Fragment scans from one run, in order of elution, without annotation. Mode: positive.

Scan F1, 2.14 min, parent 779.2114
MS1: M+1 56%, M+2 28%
179.9943; 94
205.0106; 76
238.2467; 83
417.0484; 100
536.8637; 83

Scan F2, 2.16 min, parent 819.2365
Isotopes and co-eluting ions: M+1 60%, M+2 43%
59.0612; 100
79.9044; 18
106.8686; 20
195.9443; 21
310.1463; 20
353.2312; 21
453.9278; 23
708.0272; 22
764.5730; 23
768.1529; 23

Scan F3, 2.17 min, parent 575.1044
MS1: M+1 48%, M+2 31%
50.9010; 86
101.9109; 100
121.1596; 86
233.2743; 97
501.3037; 100

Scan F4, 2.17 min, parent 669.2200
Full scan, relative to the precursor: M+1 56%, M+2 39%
59.0613; 100
74.9463; 3
84.9002; 3
434.6792; 4

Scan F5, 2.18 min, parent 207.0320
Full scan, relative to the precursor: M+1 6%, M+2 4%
66.2692; 86
79.1193; 100
81.6251; 90
105.6904; 89

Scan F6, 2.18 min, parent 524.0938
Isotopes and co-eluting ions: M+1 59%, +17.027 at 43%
73.0476; 23
91.0579; 100
92.0572; 10
130.0876; 9
167.0555; 15
275.2468; 10
302.0598; 11
324.9204; 10
360.0290; 23
388.3407; 12
419.9955; 14
464.1990; 10
476.4585; 13

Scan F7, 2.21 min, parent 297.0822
57.0830; 2
73.0476; 10
91.0579; 23
213.8345; 3
225.0432; 13
237.0794; 6
256.2641; 7
265.0189; 6
266.9990; 20
281.0503; 26
283.0304; 100

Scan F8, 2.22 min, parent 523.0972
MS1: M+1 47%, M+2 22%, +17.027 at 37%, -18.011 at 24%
55.9262; 3
57.9221; 3
73.0476; 19
91.0580; 100
93.0369; 4
125.1245; 4
132.9944; 3
167.0551; 29
225.0425; 7
299.0616; 11
301.0598; 11
302.0578; 4
344.9755; 7
347.9749; 4
359.0285; 25
418.9906; 21

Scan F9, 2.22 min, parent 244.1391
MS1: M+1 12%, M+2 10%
101.0091; 10
119.0192; 100
126.0095; 3
133.1305; 3
137.0295; 56
140.1344; 3
142.0350; 57
143.0564; 4
160.0455; 23
161.0658; 66
179.0764; 65
184.0816; 4
228.0415; 10

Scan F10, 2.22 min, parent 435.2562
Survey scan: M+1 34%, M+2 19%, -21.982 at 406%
56.0576; 69
97.9682; 66
104.9926; 100
114.1520; 66
125.9808; 82
158.8759; 73
355.7260; 78

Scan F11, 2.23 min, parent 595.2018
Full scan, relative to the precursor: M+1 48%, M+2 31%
59.0613; 100
91.0579; 13
167.0558; 7

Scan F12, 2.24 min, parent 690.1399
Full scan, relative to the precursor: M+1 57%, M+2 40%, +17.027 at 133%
73.0474; 9
91.0580; 45
167.0558; 43
186.1273; 7
239.0942; 8
328.7490; 7
441.7083; 7
460.9508; 22
478.9620; 8
518.9365; 14
534.9694; 100
549.8042; 9
552.9791; 19
677.3917; 9

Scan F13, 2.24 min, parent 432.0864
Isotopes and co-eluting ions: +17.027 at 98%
56.1253; 17
59.6951; 18
81.3801; 20
91.0579; 100
272.5037; 18
362.0257; 36

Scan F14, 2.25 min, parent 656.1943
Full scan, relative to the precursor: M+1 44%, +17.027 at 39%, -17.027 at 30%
83.1077; 50
91.0579; 100
126.8907; 63
158.9642; 59
220.0102; 65
297.8401; 64

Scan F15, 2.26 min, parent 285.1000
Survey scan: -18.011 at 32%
91.0041; 3
151.0027; 4
192.2486; 3
222.9769; 4
225.0428; 100
225.0617; 26
226.0438; 6
227.0212; 18
227.0406; 50
229.0000; 5
229.0204; 4
268.9780; 10

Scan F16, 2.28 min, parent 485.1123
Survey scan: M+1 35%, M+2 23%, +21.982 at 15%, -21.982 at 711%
83.3805; 42
87.4551; 40
119.2463; 37
120.2900; 42
126.8831; 45
135.0801; 46
485.1124; 100

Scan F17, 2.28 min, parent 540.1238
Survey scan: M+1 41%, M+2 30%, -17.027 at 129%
73.0476; 21
79.0000; 9
91.0580; 100
92.0571; 9
93.0551; 13
148.9577; 9
167.0555; 25
223.0638; 25
225.0421; 17
299.0616; 27
354.6595; 10
357.0668; 10
358.0678; 19
359.0299; 10
400.9810; 15
418.9948; 82
456.0654; 10
490.9030; 11

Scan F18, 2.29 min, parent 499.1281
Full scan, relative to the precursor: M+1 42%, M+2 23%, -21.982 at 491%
110.0182; 14
199.9601; 17
208.2161; 14
216.1486; 19
268.7116; 18
279.8888; 15
440.0702; 18
499.1284; 100

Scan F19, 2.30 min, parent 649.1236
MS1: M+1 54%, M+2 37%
52.4580; 74
58.6284; 87
71.4612; 83
71.5529; 73
154.8403; 100

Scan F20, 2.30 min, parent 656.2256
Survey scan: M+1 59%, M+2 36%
57.0139; 66
91.0580; 100
120.9602; 78
271.2204; 89
366.0864; 95

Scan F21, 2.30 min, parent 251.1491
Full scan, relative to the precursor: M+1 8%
62.0916; 4
73.0714; 4
84.9854; 4
96.0484; 4
135.0809; 13
149.0240; 5
149.0445; 11
151.0895; 5
167.0554; 100
209.0855; 6
209.1020; 21
245.9190; 5

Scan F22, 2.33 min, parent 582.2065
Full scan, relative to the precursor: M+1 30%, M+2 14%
57.2260; 67
63.2450; 75
71.4346; 61
72.3297; 76
76.6807; 68
87.3805; 71
92.6387; 84
179.4694; 77
266.0142; 100

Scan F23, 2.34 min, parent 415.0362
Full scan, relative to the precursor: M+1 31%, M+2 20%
73.0476; 21
91.0580; 100
109.0683; 3
119.0857; 6
268.9772; 2
285.0096; 16
303.0206; 2
326.9651; 3
344.9761; 64
355.0695; 25
373.0794; 3
415.0352; 14

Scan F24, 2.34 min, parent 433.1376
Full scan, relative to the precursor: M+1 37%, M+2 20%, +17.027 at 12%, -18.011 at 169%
73.0476; 25
73.8837; 6
91.0580; 100
118.8666; 7
342.9980; 18
344.9759; 20
346.9729; 11
359.0275; 36
371.8482; 7

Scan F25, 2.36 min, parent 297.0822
73.0478; 9
91.0580; 23
129.8739; 4
206.7756; 4
225.0430; 19
237.0791; 11
244.7708; 4
246.0446; 5
256.2633; 10
266.9987; 21
281.0509; 29
283.0302; 100

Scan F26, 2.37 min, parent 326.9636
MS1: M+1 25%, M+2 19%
53.2492; 41
98.5039; 43
101.2479; 39
122.8847; 42
124.6596; 42
225.0433; 100
288.8597; 38

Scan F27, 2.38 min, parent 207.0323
51.6961; 93
54.4760; 88
72.0630; 88
102.9919; 100
193.8925; 92

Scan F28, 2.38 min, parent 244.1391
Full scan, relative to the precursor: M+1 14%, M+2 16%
82.9993; 4
101.0087; 11
119.0192; 100
137.0295; 76
142.0349; 71
143.0563; 4
151.0171; 4
160.0454; 29
161.0430; 3
161.0658; 95
179.0525; 5
179.0763; 82
184.0815; 5
228.0415; 15

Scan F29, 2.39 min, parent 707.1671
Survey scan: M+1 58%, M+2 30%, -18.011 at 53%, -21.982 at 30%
50.2545; 74
51.5951; 65
58.6496; 78
61.5861; 79
62.9784; 75
118.6321; 89
249.4393; 98
409.0934; 90
422.9391; 100

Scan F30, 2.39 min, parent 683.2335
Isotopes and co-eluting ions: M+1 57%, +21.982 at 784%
59.0612; 77
73.0691; 71
170.0073; 86
356.9688; 94
488.4928; 100
515.0434; 92

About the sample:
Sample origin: Homo sapiens
Mass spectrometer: Thermo Scientific Q Exactive Orbitrap
Time: run-in start (before transplantation)
Clinical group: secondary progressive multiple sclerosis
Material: cerebrospinal fluid
Treatment: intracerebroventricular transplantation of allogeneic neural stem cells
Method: lipidomics positive mode
Run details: time group: START
Title: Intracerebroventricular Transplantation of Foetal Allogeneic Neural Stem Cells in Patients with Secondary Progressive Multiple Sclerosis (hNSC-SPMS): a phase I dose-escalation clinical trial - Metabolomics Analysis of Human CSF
